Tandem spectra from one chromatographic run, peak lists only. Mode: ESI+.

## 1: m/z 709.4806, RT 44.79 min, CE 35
596.4560 ... 12
597.5379 ... 100
611.5812 ... 3
615.6526 ... 3
691.5471 ... 4

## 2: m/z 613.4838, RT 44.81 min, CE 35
335.2698 ... 8
337.2913 ... 9
489.3192 ... 15
503.4888 ... 25
515.4454 ... 7
521.4271 ... 39
531.5408 ... 7
539.3964 ... 22
557.4576 ... 9
595.3922 ... 100

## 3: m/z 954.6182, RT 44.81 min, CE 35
317.2369 ... 7
337.3228 ... 5
489.5332 ... 4
595.3939 ... 31
613.4880 ... 100
757.3995 ... 5
824.4644 ... 4
872.2065 ... 9
935.1403 ... 6
935.9987 ... 6

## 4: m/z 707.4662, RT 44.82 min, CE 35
539.3365 ... 3
559.5485 ... 3
595.4778 ... 100
613.3510 ... 4
689.2996 ... 4

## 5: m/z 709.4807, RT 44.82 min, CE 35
541.3329 ... 2
597.4284 ... 100
611.3125 ... 3
691.2310 ... 3

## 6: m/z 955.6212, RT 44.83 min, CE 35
481.0413 ... 25
506.5857 ... 36
614.7331 ... 100
616.5285 ... 25
630.5294 ... 39
643.9228 ... 21
659.1816 ... 34
763.1701 ... 46
923.0175 ... 19
939.7910 ... 29

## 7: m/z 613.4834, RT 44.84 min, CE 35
335.2531 ... 10
337.4160 ... 10
489.3299 ... 11
503.3785 ... 26
521.4428 ... 43
539.5015 ... 32
543.4146 ... 9
557.5446 ... 9
577.3953 ... 7
595.4371 ... 100

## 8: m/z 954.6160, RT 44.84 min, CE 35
330.9814 ... 6
335.3334 ... 5
529.5931 ... 5
531.1478 ... 4
539.4675 ... 3
595.4875 ... 8
613.3981 ... 100
614.1982 ... 5
757.4166 ... 6
936.3925 ... 8

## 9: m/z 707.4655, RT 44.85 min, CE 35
521.3298 ... 5
577.5550 ... 3
595.4147 ... 100
613.6683 ... 4
675.3474 ... 2

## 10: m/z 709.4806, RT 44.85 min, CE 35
523.3815 ... 2
597.3926 ... 100

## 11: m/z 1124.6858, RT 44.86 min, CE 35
863.4086 ... 2
994.5381 ... 6
995.5540 ... 7
1037.6329 ... 3
1038.6287 ... 3
1065.7020 ... 78
1066.6270 ... 100
1096.6641 ... 4
1105.7229 ... 17
1106.6387 ... 24

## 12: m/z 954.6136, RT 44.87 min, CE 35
293.2687 ... 3
335.2650 ... 9
503.4386 ... 7
595.3163 ... 15
613.4799 ... 100
757.1835 ... 7
789.3990 ... 3
792.1583 ... 4
825.2073 ... 3
935.8613 ... 5

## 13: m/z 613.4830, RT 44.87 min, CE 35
333.3398 ... 8
335.3441 ... 8
489.3614 ... 9
503.4399 ... 21
521.4150 ... 47
539.4931 ... 25
543.5092 ... 8
557.3497 ... 8
577.5010 ... 7
595.4167 ... 100

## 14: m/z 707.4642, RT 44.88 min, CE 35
503.4179 ... 2
577.5359 ... 2
595.5222 ... 100
609.2897 ... 2
613.4003 ... 9
689.3479 ... 3

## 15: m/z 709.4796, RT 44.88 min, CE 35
596.7820 ... 14
597.5718 ... 100
611.4791 ... 7
615.4937 ... 5
691.5894 ... 4

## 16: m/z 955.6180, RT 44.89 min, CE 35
496.9108 ... 20
498.3826 ... 20
596.7234 ... 35
613.3535 ... 27
614.2837 ... 56
793.0873 ... 52
826.2979 ... 37
843.3065 ... 44
874.0889 ... 28
937.3440 ... 100

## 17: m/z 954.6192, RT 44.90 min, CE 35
335.3422 ... 7
423.1290 ... 4
517.5171 ... 6
521.3838 ... 4
595.3685 ... 11
613.5308 ... 100
630.3824 ... 4
689.5109 ... 3
791.7748 ... 5
936.6423 ... 7

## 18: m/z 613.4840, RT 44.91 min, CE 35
335.3403 ... 11
337.3055 ... 10
489.4001 ... 14
503.4558 ... 22
517.3808 ... 9
521.4193 ... 50
529.2704 ... 11
539.3864 ... 35
557.4887 ... 9
595.4505 ... 100

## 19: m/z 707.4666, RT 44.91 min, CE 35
521.4489 ... 3
577.5024 ... 4
595.5630 ... 100
613.4606 ... 4
689.4442 ... 3

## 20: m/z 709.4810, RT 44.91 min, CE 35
317.3948 ... 2
579.5355 ... 3
597.4175 ... 100
691.3580 ... 4

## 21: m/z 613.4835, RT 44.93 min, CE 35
335.4065 ... 11
337.3462 ... 10
489.3048 ... 12
503.4616 ... 21
521.4059 ... 39
529.5212 ... 9
539.5058 ... 29
543.4168 ... 10
557.4099 ... 8
595.5147 ... 100

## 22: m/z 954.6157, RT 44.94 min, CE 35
308.2641 ... 7
335.0914 ... 8
595.3304 ... 20
613.4526 ... 100
630.5983 ... 4
683.4988 ... 4
757.1830 ... 4
806.9987 ... 4
936.1130 ... 6
938.0439 ... 4

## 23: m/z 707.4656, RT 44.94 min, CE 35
521.4777 ... 4
559.5658 ... 2
595.4694 ... 100
613.3335 ... 3
675.5090 ... 3
689.5277 ... 4

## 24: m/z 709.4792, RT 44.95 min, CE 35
317.2575 ... 3
421.0469 ... 2
561.7103 ... 4
596.2898 ... 4
597.4448 ... 100
611.2656 ... 5
611.8914 ... 4
691.4378 ... 7
692.6158 ... 3

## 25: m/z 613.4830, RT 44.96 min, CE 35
335.3759 ... 8
337.3806 ... 10
369.4241 ... 7
489.4051 ... 12
503.4527 ... 19
521.4156 ... 39
539.3694 ... 29
557.5031 ... 10
577.4636 ... 8
595.4690 ... 100

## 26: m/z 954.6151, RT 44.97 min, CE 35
335.0813 ... 7
366.1992 ... 5
489.2913 ... 4
505.8586 ... 5
551.1797 ... 7
595.4539 ... 14
613.4885 ... 100
831.5899 ... 4
922.4617 ... 8
936.3658 ... 6

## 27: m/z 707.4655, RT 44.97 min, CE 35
451.3005 ... 2
521.5334 ... 3
539.4276 ... 2
559.3412 ... 3
577.3952 ... 4
594.8744 ... 9
595.5226 ... 100
613.5504 ... 8
675.2487 ... 3
689.3414 ... 3

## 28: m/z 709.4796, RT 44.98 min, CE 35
579.3098 ... 2
597.4388 ... 100
611.5287 ... 3
691.3434 ... 3

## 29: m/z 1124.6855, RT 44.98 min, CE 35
994.5881 ... 8
995.5549 ... 7
1037.6880 ... 3
1038.6803 ... 4
1065.6184 ... 100
1066.6348 ... 89
1095.6636 ... 4
1096.6964 ... 3
1105.6748 ... 23
1106.6381 ... 22

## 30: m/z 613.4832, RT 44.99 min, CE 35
335.1428 ... 13
337.2191 ... 8
489.4893 ... 11
503.3496 ... 21
521.5120 ... 43
529.4697 ... 7
539.4353 ... 23
543.4395 ... 9
557.4130 ... 7
595.4559 ... 100

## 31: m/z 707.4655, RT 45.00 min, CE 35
307.2651 ... 3
333.1714 ... 3
353.1316 ... 3
521.4171 ... 4
585.1035 ... 3
595.5728 ... 100
609.6708 ... 12
613.8304 ... 5
633.1890 ... 3
689.4785 ... 11

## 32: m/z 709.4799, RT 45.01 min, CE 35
597.4538 ... 100
611.3613 ... 3
691.4371 ... 3

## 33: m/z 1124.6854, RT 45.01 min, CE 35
898.5159 ... 2
994.5994 ... 6
995.6814 ... 7
1037.5789 ... 2
1038.6904 ... 5
1065.6913 ... 75
1066.6501 ... 100
1096.7085 ... 4
1105.7118 ... 17
1106.6650 ... 26

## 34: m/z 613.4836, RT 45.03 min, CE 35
335.3555 ... 11
337.3367 ... 16
489.3802 ... 11
503.4163 ... 24
521.4232 ... 47
529.4041 ... 9
539.4893 ... 26
557.5565 ... 13
577.4245 ... 10
595.4763 ... 100

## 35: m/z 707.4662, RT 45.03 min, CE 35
489.5270 ... 3
495.2433 ... 3
503.4539 ... 2
521.2650 ... 3
559.4670 ... 3
576.7341 ... 5
595.4714 ... 100
609.5912 ... 5
613.4380 ... 7
689.3449 ... 4

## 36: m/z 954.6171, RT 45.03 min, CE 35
335.4102 ... 7
611.5887 ... 8
612.9255 ... 6
613.5438 ... 100
630.2922 ... 6
757.2433 ... 9
806.6385 ... 4
807.3612 ... 5
822.4274 ... 5
936.4160 ... 4

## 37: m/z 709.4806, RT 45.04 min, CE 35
579.3752 ... 2
597.5309 ... 100
611.5428 ... 3
691.5874 ... 3

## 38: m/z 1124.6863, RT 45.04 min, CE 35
864.5201 ... 2
994.5656 ... 6
995.6018 ... 7
1038.6787 ... 4
1065.6134 ... 62
1066.6323 ... 100
1095.6006 ... 2
1096.6060 ... 3
1105.8066 ... 18
1106.6677 ... 23

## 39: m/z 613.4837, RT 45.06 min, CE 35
335.3676 ... 14
337.3016 ... 11
489.4286 ... 10
503.4214 ... 22
521.4154 ... 54
529.4243 ... 10
539.4527 ... 21
543.3490 ... 12
557.4523 ... 11
595.4056 ... 100

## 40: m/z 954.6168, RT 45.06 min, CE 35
335.1218 ... 6
489.3102 ... 5
497.1111 ... 6
521.4243 ... 10
595.4194 ... 13
613.4715 ... 100
664.5949 ... 10
823.4406 ... 5
825.3959 ... 5
936.3450 ... 11

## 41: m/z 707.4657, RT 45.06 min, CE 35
501.0970 ... 3
559.4975 ... 5
577.1866 ... 5
591.4471 ... 2
595.5363 ... 100
609.5219 ... 4
613.4967 ... 5

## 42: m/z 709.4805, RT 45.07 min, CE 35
541.7289 ... 2
595.7103 ... 2
596.8109 ... 13
597.4542 ... 100
611.4412 ... 4
615.4795 ... 2
690.9631 ... 4

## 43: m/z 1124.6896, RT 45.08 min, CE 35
994.5746 ... 4
995.6184 ... 7
1038.6659 ... 3
1065.6335 ... 48
1066.5970 ... 100
1096.6569 ... 4
1105.7378 ... 14
1106.6238 ... 23

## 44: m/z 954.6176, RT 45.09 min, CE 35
335.2729 ... 9
443.3811 ... 11
595.4893 ... 9
613.4218 ... 100
748.3299 ... 11
757.3293 ... 19
791.5610 ... 17
792.6833 ... 9
883.4466 ... 9
936.0322 ... 14

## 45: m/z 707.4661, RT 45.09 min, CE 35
435.2455 ... 3
521.4915 ... 4
559.5673 ... 2
595.4781 ... 100
601.3978 ... 2
609.2770 ... 7
613.4262 ... 12
675.4819 ... 3
689.2638 ... 8

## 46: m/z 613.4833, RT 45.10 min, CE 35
335.3877 ... 8
337.2994 ... 9
489.4252 ... 10
503.4674 ... 22
521.4555 ... 47
529.4409 ... 9
539.4039 ... 29
543.3821 ... 10
557.4551 ... 8
595.5512 ... 100

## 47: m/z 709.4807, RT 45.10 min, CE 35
294.2860 ... 3
467.2252 ... 3
561.6790 ... 2
596.3727 ... 22
597.5300 ... 100
611.4128 ... 2
629.5261 ... 2
691.5851 ... 6

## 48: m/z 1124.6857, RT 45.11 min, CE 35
863.4227 ... 3
994.6277 ... 6
995.6866 ... 8
1038.6672 ... 4
1065.6742 ... 75
1066.6472 ... 100
1095.7198 ... 3
1096.8514 ... 4
1105.6519 ... 17
1106.6418 ... 27

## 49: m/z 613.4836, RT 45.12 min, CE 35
335.3445 ... 10
337.2809 ... 12
489.3401 ... 11
503.4108 ... 23
521.4450 ... 65
529.4540 ... 7
539.5086 ... 31
557.4548 ... 8
577.5443 ... 7
595.4426 ... 100

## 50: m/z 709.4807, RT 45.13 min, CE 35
579.4374 ... 2
595.6585 ... 2
596.8304 ... 20
597.5284 ... 100
691.4405 ... 4

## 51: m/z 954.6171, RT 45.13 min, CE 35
487.8571 ... 10
511.3214 ... 7
519.6588 ... 7
543.4300 ... 12
595.4627 ... 8
613.4359 ... 100
695.4644 ... 7
935.7020 ... 8
936.4276 ... 8
937.8860 ... 7

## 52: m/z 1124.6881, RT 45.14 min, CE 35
994.5918 ... 6
995.6248 ... 6
1037.6516 ... 3
1038.6892 ... 4
1065.6667 ... 75
1066.6399 ... 100
1095.5747 ... 2
1096.7030 ... 4
1105.6650 ... 17
1106.6028 ... 26

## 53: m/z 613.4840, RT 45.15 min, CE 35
337.3201 ... 12
489.4089 ... 10
503.4414 ... 26
521.4822 ... 47
529.5318 ... 8
539.4208 ... 23
543.4439 ... 9
557.3837 ... 8
577.5311 ... 12
595.5333 ... 100

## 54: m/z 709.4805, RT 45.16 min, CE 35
579.4997 ... 4
597.4205 ... 100
611.5397 ... 3
691.3853 ... 3

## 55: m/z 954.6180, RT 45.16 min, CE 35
333.3821 ... 4
337.1952 ... 4
355.2346 ... 4
539.4581 ... 7
595.3434 ... 13
613.4350 ... 100
791.3937 ... 4
856.1110 ... 5
925.6368 ... 4
936.4949 ... 5

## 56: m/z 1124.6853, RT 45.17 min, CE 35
994.5813 ... 6
995.6025 ... 6
1037.6669 ... 3
1038.6855 ... 4
1065.6072 ... 86
1066.5856 ... 100
1095.5353 ... 3
1096.5892 ... 4
1105.7192 ... 22
1106.6467 ... 26

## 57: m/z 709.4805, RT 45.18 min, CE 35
413.1204 ... 3
429.3060 ... 3
499.8578 ... 4
577.1149 ... 3
592.4606 ... 3
596.5610 ... 8
597.6037 ... 100
611.2183 ... 6
615.3843 ... 4
691.5520 ... 10

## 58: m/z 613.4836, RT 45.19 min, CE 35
335.4046 ... 17
337.3922 ... 9
489.4137 ... 12
503.5106 ... 27
521.4298 ... 55
529.4059 ... 9
539.5207 ... 27
543.3090 ... 9
557.4377 ... 13
595.4292 ... 100

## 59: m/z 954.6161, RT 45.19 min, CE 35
335.3723 ... 6
487.5773 ... 7
489.5331 ... 8
529.3567 ... 7
595.2707 ... 11
613.5099 ... 100
697.3239 ... 5
791.6999 ... 13
872.3080 ... 5
872.9499 ... 10

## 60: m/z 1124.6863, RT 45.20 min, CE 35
864.4929 ... 2
994.5383 ... 4
995.5491 ... 7
1038.6086 ... 3
1065.6628 ... 48
1066.6113 ... 100
1067.4916 ... 3
1096.7255 ... 3
1105.7507 ... 11
1106.6748 ... 22

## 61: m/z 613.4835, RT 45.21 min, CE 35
335.3909 ... 11
337.3614 ... 10
489.3492 ... 14
503.5086 ... 25
521.4250 ... 47
539.5010 ... 25
543.4251 ... 9
557.5640 ... 10
577.3716 ... 11
595.4043 ... 100

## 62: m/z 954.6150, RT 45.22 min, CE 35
595.4269 ... 20
613.3483 ... 100
699.4477 ... 5
792.4578 ... 5
824.3417 ... 6
825.5335 ... 9
872.8205 ... 9
922.0763 ... 5
935.9184 ... 18
936.5942 ... 8

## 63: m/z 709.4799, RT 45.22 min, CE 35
579.4345 ... 4
596.3818 ... 13
597.5182 ... 100
691.3275 ... 4

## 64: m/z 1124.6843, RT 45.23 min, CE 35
864.5983 ... 2
994.5756 ... 5
995.6786 ... 7
1037.7407 ... 2
1038.6743 ... 5
1065.6455 ... 59
1066.6320 ... 100
1096.7466 ... 3
1105.6815 ... 14
1106.6613 ... 24

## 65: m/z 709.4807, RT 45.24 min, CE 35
597.4067 ... 100
611.5724 ... 3
691.2485 ... 3

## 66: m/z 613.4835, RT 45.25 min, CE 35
335.2274 ... 12
337.3630 ... 8
489.4098 ... 12
503.4240 ... 20
521.5394 ... 46
529.3900 ... 7
539.4575 ... 22
543.5384 ... 8
557.5432 ... 9
595.4516 ... 100

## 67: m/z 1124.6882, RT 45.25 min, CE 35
994.5764 ... 7
995.5610 ... 7
1037.5530 ... 3
1038.6096 ... 4
1065.6161 ... 96
1066.6079 ... 100
1095.5787 ... 4
1096.7087 ... 4
1105.7009 ... 23
1106.6348 ... 24

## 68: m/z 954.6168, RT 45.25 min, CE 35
529.4837 ... 13
595.2399 ... 18
595.8553 ... 10
613.5480 ... 100
687.4040 ... 9
721.3846 ... 10
808.4502 ... 9
925.3590 ... 14
935.6435 ... 12
936.6372 ... 13

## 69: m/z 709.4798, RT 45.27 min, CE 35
579.4178 ... 3
596.9428 ... 24
597.5737 ... 100
691.4459 ... 2

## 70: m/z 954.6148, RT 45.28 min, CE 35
405.3270 ... 4
531.3681 ... 7
557.3613 ... 5
595.3487 ... 16
613.5060 ... 100
630.4561 ... 5
647.4830 ... 7
789.9731 ... 5
792.6365 ... 5
936.4842 ... 6

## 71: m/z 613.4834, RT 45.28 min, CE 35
335.3505 ... 14
489.4229 ... 10
503.4615 ... 25
521.4869 ... 52
529.4910 ... 8
539.3665 ... 31
543.4540 ... 8
557.3898 ... 10
577.5976 ... 8
595.4384 ... 100

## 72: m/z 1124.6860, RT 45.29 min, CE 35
864.5986 ... 2
994.6079 ... 5
995.5803 ... 6
1038.6091 ... 4
1065.6124 ... 69
1066.6500 ... 100
1095.5981 ... 3
1096.6288 ... 4
1105.6387 ... 16
1106.6050 ... 27

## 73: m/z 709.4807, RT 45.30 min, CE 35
579.3903 ... 2
596.4182 ... 2
597.5828 ... 100
611.4316 ... 2
691.5084 ... 5

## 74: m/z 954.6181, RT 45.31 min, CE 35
501.3030 ... 7
521.5341 ... 13
577.6694 ... 7
595.5184 ... 24
613.3255 ... 100
713.4802 ... 9
757.5449 ... 7
774.7448 ... 9
792.3837 ... 6
807.4364 ... 12

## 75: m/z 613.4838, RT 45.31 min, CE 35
337.3566 ... 13
489.4346 ... 10
503.4557 ... 19
517.3868 ... 9
521.5029 ... 38
539.4326 ... 21
543.4507 ... 10
557.4139 ... 10
577.4462 ... 9
595.4845 ... 100

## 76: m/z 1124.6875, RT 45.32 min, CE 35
994.5072 ... 2
995.6506 ... 8
1038.6483 ... 4
1065.7350 ... 38
1066.6487 ... 100
1067.7177 ... 3
1096.8059 ... 4
1105.7192 ... 6
1106.6150 ... 27

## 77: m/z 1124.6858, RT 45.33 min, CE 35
864.5829 ... 2
995.6057 ... 7
1038.7229 ... 4
1065.5654 ... 35
1066.6028 ... 100
1096.6820 ... 4
1105.6617 ... 8
1106.6193 ... 28

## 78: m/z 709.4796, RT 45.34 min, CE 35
561.4496 ... 2
596.8328 ... 9
597.5889 ... 100
611.4941 ... 4
691.3611 ... 4

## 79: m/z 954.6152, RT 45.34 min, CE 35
521.6246 ... 15
595.5186 ... 10
613.4623 ... 100
697.4169 ... 14
789.5839 ... 7
791.5042 ... 7
824.4498 ... 9
841.3099 ... 18
883.5472 ... 7
936.1945 ... 10

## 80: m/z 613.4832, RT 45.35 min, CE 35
335.2668 ... 10
337.4079 ... 9
489.3033 ... 8
503.4581 ... 23
517.4711 ... 9
521.4570 ... 50
529.4586 ... 9
539.5328 ... 24
543.4682 ... 10
595.5676 ... 100

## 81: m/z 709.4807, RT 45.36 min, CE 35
339.4017 ... 3
429.1653 ... 6
471.1525 ... 6
595.3798 ... 5
596.3459 ... 23
596.9536 ... 7
597.5673 ... 100
611.5417 ... 6
629.3161 ... 4
690.9723 ... 8

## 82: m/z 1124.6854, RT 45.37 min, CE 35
863.4565 ... 3
994.5554 ... 6
995.6235 ... 7
1037.5996 ... 2
1038.6560 ... 3
1065.6725 ... 69
1066.6228 ... 100
1096.6398 ... 4
1105.6534 ... 17
1106.6350 ... 26

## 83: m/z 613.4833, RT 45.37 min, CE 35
317.2988 ... 6
335.2648 ... 7
448.2750 ... 6
489.3864 ... 12
503.4907 ... 24
521.5327 ... 38
529.4839 ... 6
539.4982 ... 28
577.5645 ... 9
595.4489 ... 100

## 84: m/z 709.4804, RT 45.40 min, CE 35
597.4479 ... 100
691.4314 ... 4

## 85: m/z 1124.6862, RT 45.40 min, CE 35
864.5199 ... 2
994.5186 ... 5
995.5923 ... 8
1038.6837 ... 3
1065.5669 ... 42
1066.5961 ... 100
1096.6058 ... 3
1105.6350 ... 10
1106.6416 ... 27

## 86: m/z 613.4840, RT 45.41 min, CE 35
335.2948 ... 8
337.3201 ... 10
448.0928 ... 11
489.4630 ... 11
503.3758 ... 20
521.4221 ... 48
539.4355 ... 25
557.5519 ... 7
577.6102 ... 8
595.5381 ... 100

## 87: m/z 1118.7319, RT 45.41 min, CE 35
621.3717 ... 51
795.4149 ... 32
863.2250 ... 47
876.3070 ... 27
877.6718 ... 27
962.2167 ... 89
964.5079 ... 45
1008.7197 ... 20
1090.8551 ... 27
1091.7225 ... 100

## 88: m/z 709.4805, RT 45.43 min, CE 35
579.4839 ... 2
597.4194 ... 100
611.2298 ... 2
690.9998 ... 3
691.9016 ... 3

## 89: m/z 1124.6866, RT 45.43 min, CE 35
994.5859 ... 6
995.6331 ... 7
1037.6604 ... 3
1038.6360 ... 4
1065.7014 ... 75
1066.6378 ... 100
1095.6689 ... 3
1096.7042 ... 3
1105.6213 ... 18
1106.6027 ... 26

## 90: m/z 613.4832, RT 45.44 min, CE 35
335.3014 ... 11
337.4072 ... 11
489.3543 ... 10
503.4164 ... 23
521.4731 ... 55
529.4164 ... 10
539.5934 ... 27
557.3831 ... 10
577.4767 ... 9
595.4167 ... 100

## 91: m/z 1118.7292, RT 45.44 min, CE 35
763.6528 ... 96
833.8303 ... 75
896.8492 ... 74
948.6646 ... 96
962.6570 ... 67
1008.5483 ... 80
1023.7429 ... 78
1057.8274 ... 66
1075.4664 ... 60
1091.7792 ... 100

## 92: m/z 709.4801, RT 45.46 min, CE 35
523.2712 ... 3
596.8369 ... 23
597.5195 ... 100
691.4323 ... 4

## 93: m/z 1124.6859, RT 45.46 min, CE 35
994.5686 ... 7
995.6921 ... 7
1037.6155 ... 3
1038.6888 ... 4
1065.6742 ... 100
1066.6592 ... 94
1095.6322 ... 3
1096.7461 ... 3
1105.6772 ... 23
1106.6389 ... 23

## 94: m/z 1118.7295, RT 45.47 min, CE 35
572.4895 ... 100
736.2594 ... 52
762.4837 ... 30
833.3521 ... 64
877.5386 ... 73
962.5887 ... 77
1021.5657 ... 30
1075.8669 ... 42
1090.5190 ... 97
1091.5493 ... 84

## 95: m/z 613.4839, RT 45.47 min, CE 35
335.2854 ... 12
337.3230 ... 13
448.1673 ... 11
489.4412 ... 14
503.4317 ... 21
517.3905 ... 9
521.3994 ... 63
539.4762 ... 35
557.4299 ... 13
595.4506 ... 100

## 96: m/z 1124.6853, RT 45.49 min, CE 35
994.6223 ... 7
995.7087 ... 7
1037.6165 ... 2
1038.6106 ... 4
1065.6152 ... 91
1066.6017 ... 100
1095.6169 ... 3
1096.6033 ... 4
1105.6895 ... 20
1106.6680 ... 26

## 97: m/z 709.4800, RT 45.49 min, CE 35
541.6943 ... 2
597.0181 ... 33
597.6473 ... 100
611.3713 ... 3
691.4567 ... 7

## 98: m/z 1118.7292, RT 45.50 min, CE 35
799.3438 ... 25
892.4624 ... 30
985.6516 ... 29
1008.4952 ... 41
1061.4619 ... 26
1075.5549 ... 56
1089.0142 ... 34
1089.8151 ... 48
1090.9136 ... 26
1091.7966 ... 100

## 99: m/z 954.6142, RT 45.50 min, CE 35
336.7725 ... 12
357.7069 ... 14
595.6274 ... 16
613.4318 ... 100
628.4304 ... 9
629.9703 ... 10
658.2503 ... 10
757.3869 ... 26
790.6938 ... 12
936.4360 ... 27

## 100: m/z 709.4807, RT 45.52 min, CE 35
579.5161 ... 2
597.5041 ... 100
611.4487 ... 4
691.6163 ... 3

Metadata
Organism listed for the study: Brassica oleracea var. capitata
Instrument: LTQ-FT (Thermo Fisher Scientific)
Sample: tissue: leaf; cultivar: Kinkei201gou; organism: Brassica oleracea var. capitata
Study: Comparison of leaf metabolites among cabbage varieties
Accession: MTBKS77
